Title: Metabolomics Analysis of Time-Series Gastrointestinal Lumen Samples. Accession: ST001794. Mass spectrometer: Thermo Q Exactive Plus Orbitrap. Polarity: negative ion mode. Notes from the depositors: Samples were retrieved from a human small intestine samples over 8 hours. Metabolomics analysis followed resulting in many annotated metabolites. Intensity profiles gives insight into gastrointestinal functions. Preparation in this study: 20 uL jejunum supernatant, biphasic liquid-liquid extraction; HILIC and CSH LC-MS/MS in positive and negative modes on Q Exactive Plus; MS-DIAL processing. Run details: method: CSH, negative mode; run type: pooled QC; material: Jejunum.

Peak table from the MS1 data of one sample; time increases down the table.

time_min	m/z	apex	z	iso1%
6.87	834.6217	3.5e5	1	51
6.87	819.6379	2.4e5	1	34
6.87	903.6954	2.2e5	-	-
6.87	507.5129	1.6e5	-	-
6.88	842.6711	4.0e5	1	46
6.88	483.3265	3.3e5	-	-
6.88	439.2822	3.0e5	-	-
6.89	316.1031	1.4e5	-	-
6.90	137.0259	1.6e5	-	-
6.91	212.0927	3.7e5	-	-
6.91	211.2262	2.2e5	-	-
6.91	176.9480	2.2e5	-	-
6.91	878.6485	2.0e5	1	69
6.92	627.5193	9.9e5	1	33
6.92	603.4746	5.8e5	1	34
6.92	135.0343	2.1e5	-	-
6.92	496.8888	1.1e5	-	-
6.93	500.9153	1.4e5	-	-
6.95	344.9293	1.6e5	-	-
6.95	215.0088	1.4e5	-	-
6.95	440.2846	1.2e5	-	-
6.96	634.5217	5.9e5	1	39
6.96	644.5507	2.2e5	1	29
6.97	508.3479	2.0e5	-	-
6.97	304.2136	1.6e5	-	-
6.97	426.9321	1.6e5	-	-
6.97	116.9270	1.2e5	-	-
6.98	482.3321	2.4e5	-	-
6.98	370.2424	2.1e5	-	-
6.98	697.5431	1.9e5	-	-
6.98	269.2479	1.8e5	-	-
6.98	137.0260	1.7e5	-	-
6.98	220.0190	1.2e5	-	-
6.98	394.2864	1.2e5	-	-
6.98	795.5930	1.2e5	-	-
6.98	264.0158	1.5e5	-	-
6.98	417.3210	1.3e5	-	-
6.98	265.1470	1.3e5	-	-
6.99	403.3054	1.5e5	-	-
6.99	334.1057	1.4e5	-	-
6.99	126.0909	1.1e5	-	-
7.00	211.2260	3.2e5	-	-
7.00	212.9264	3.0e5	-	-
7.01	139.0055	5.7e5	-	-
7.01	212.0549	3.9e5	-	-
7.01	287.9935	2.6e5	-	-
7.01	262.0201	2.4e5	-	-
7.01	212.0960	2.4e5	-	-
7.01	379.2674	1.8e5	-	-
7.01	508.3731	1.5e5	-	-
7.01	486.8989	1.5e5	-	-
7.02	819.6373	3.3e5	-	-
7.02	393.2944	2.9e5	-	-
7.02	533.4049	2.2e5	-	-
7.02	527.4457	2.0e5	-	-
7.02	336.9630	1.9e5	-	-
7.02	256.0820	1.6e5	-	-
7.03	419.3186	6.2e5	1	16
7.03	507.5131	3.4e5	1	28
7.03	230.0480	2.6e5	-	-
7.03	276.9420	1.9e5	-	-
7.03	269.0877	1.9e5	-	-
7.04	358.1501	1.1e6	1	23
7.04	682.5246	7.5e5	1	47
7.04	169.8921	5.6e5	-	-
7.04	298.1291	5.0e5	-	-
7.04	709.5416	4.8e5	1	57
7.04	577.4131	4.5e5	1	44
7.04	316.1031	3.4e5	-	-
7.04	679.8865	3.1e5	-	-
7.04	777.5908	3.1e5	-	-
7.04	445.3526	2.8e5	-	-
7.04	383.1735	2.6e5	-	-
7.04	705.5516	2.0e5	-	-
7.04	166.3839	1.9e5	-	-
7.04	433.3341	1.1e6	1	45
7.04	293.1750	1.0e6	1	29
7.04	449.3111	7.2e5	-	-
7.04	170.1383	4.8e5	-	-
7.04	393.2833	4.7e5	-	-
7.04	619.4600	4.3e5	-	-
7.04	679.2266	4.1e5	-	-
7.04	722.5607	3.6e5	-	-
7.04	143.1062	3.2e5	-	-
7.04	679.8637	3.1e5	-	-
7.04	284.2668	3.0e5	-	-
7.04	653.5904	2.6e5	-	-
7.04	820.6403	2.5e5	-	-
7.04	170.1428	2.3e5	-	-
7.04	288.0300	1.5e5	-	-
7.04	163.8768	1.2e5	-	-
7.05	212.0134	6.8e5	-	-
7.06	678.6014	2.2e5	-	-
7.06	507.3735	5.4e5	-	-
7.06	344.1344	3.7e5	-	-
7.07	652.5871	6.1e5	-	-
7.07	450.3136	2.4e5	-	-
7.07	778.5929	2.1e5	-	-
7.07	116.9270	1.7e5	-	-
7.08	483.3263	2.6e5	-	-
7.08	137.0259	2.3e5	-	-
7.08	620.4623	2.2e5	-	-
7.08	171.1377	2.2e5	-	-
7.08	437.4352	1.6e5	-	-
7.08	508.9351	1.6e5	-	-
7.08	226.0896	1.6e5	-	-
7.08	795.5932	1.4e5	-	-
7.08	638.5713	1.4e5	-	-
7.09	139.0055	5.4e5	-	-
7.09	628.5427	5.2e5	1	47
7.09	196.0237	1.5e5	-	-
7.09	297.1522	1.2e5	-	-
7.09	508.3482	2.0e5	-	-
7.09	655.5588	1.6e5	-	-
7.09	440.9478	1.4e5	-	-
7.09	156.9795	1.3e5	-	-
7.12	212.0584	6.1e5	-	-
7.12	116.0239	1.2e5	-	-
7.12	148.1117	1.6e5	-	-
7.12	213.1332	1.5e5	-	-
7.12	334.1058	1.2e5	-	-
7.13	286.9110	3.1e5	-	-
7.13	409.2438	1.3e5	-	-
7.15	208.9336	4.8e5	-	-
7.15	212.1272	9.5e5	-	-
7.15	137.0261	1.8e5	-	-
7.16	212.0200	1.1e6	1	12
7.16	654.5589	1.6e5	-	-
7.19	848.6376	3.2e5	-	-
7.19	812.6608	2.5e5	-	-
7.19	850.6372	1.8e5	-	-
7.19	211.9283	1.2e5	-	-
7.19	872.6817	2.7e5	1	63
7.20	212.0994	1.3e5	-	-
7.21	146.0233	1.4e5	-	-
7.21	212.0135	6.8e5	-	-
7.21	849.6407	1.7e5	-	-
7.21	211.2270	1.7e5	-	-
7.22	119.0236	1.1e5	-	-
7.23	210.9305	2.7e5	-	-
7.25	904.7077	2.3e5	1	52
7.25	212.0518	1.9e5	-	-
7.25	641.5351	1.4e5	-	-
7.25	880.6631	1.8e5	-	-
7.26	844.6865	2.5e5	1	80
7.26	881.6661	1.6e5	1	77
7.27	233.9231	1.6e5	-	-
7.29	121.0279	1.2e5	-	-
7.30	651.6034	1.9e5	1	33
7.30	212.0482	1.7e5	-	-
7.30	269.2480	1.7e5	-	-
7.30	630.5588	1.3e5	-	-
7.30	653.5354	1.2e5	-	-
7.32	667.5508	6.6e5	1	40
7.32	643.5057	3.3e5	1	46
7.32	627.5590	3.0e5	1	42
7.32	212.0961	2.3e5	-	-
7.32	137.0260	1.8e5	-	-
7.32	654.5773	1.1e5	-	-
7.33	279.2322	1.7e5	-	-
7.34	135.0344	2.5e5	-	-
7.35	292.9451	1.2e5	-	-
7.36	288.9079	1.6e5	-	-
7.36	212.0146	1.1e6	-	-
7.37	455.0126	1.3e5	-	-
7.38	703.5503	2.1e5	1	26
7.38	212.0513	2.7e5	-	-
7.38	445.3530	1.3e5	-	-
7.39	310.9013	2.1e5	-	-
7.39	414.8861	1.5e5	-	-
7.41	141.0517	1.7e5	-	-
7.42	642.5582	2.2e5	1	51
7.42	212.9266	2.1e5	-	-
7.42	211.2261	1.9e5	-	-
7.42	330.9990	1.5e5	-	-
7.42	139.0055	3.7e5	-	-
7.42	716.5952	2.3e5	1	55
7.42	869.5573	1.4e5	1	79
7.42	404.8962	1.2e5	-	-
7.43	214.0651	1.5e5	-	-
7.43	217.0381	1.2e5	-	-
7.43	447.2172	1.3e5	-	-
7.44	212.0481	1.6e5	-	-
7.44	141.0090	1.2e5	-	-
7.45	212.0962	1.8e5	-	-
7.45	146.9645	1.4e5	-	-
7.45	500.9149	1.2e5	-	-
7.47	451.4508	4.0e5	1	36
7.47	370.8677	1.5e5	-	-
7.47	287.9935	1.5e5	-	-
7.47	445.2203	2.7e5	1	22
7.47	439.2825	2.0e5	-	-
7.47	211.2264	1.6e5	-	-
7.48	282.2510	1.6e5	-	-
7.49	139.0055	3.7e5	-	-
7.49	137.0260	1.8e5	-	-
7.49	116.9709	2.0e5	-	-
7.49	212.1027	1.2e5	-	-
7.50	143.1063	3.3e5	-	-
7.51	121.0280	1.5e5	-	-
